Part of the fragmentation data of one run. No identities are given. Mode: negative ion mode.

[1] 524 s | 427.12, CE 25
383.09	100
409.03	96

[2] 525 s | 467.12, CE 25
425.06	100
451.04	82

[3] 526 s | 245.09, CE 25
168.04	39
201.05	87
202.05	100
210.99	37

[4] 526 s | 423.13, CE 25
379.09	100
405.05	68

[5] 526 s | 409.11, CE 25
365.01	100

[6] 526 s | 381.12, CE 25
337.08	100
363.01	50

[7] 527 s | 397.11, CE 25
353.06	100
378.97	65

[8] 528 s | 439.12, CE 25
397.08	99
423.00	100

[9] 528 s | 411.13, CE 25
369.06	100
394.99	98

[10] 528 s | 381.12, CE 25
339.10	100
365.02	75

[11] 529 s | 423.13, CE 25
381.11	100
407.01	66

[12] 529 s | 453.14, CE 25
411.12	94
437.07	100

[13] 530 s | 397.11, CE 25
355.05	69
380.96	100

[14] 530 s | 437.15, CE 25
393.13	100

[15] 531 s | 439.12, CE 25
395.12	100
421.03	79

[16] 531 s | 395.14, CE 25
351.05	100
377.10	53

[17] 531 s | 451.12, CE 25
407.05	100

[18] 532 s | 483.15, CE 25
439.11	100

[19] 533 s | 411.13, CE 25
367.03	100
393.04	75

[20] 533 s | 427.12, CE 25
383.10	88
409.02	100

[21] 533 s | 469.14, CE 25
425.14	91
450.99	100

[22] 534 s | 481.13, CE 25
437.10	100
463.02	77

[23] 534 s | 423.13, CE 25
379.13	100

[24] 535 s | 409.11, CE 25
365.11	100

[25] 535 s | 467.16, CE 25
423.07	100
449.08	66

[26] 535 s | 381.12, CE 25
337.08	100
363.07	50

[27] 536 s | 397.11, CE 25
353.09	100
379.01	82

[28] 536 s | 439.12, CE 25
397.09	100
423.08	97

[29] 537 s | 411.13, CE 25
369.05	91
395.09	100

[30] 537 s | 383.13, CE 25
339.11	100
365.04	81

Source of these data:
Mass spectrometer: LTQ FT Ultra
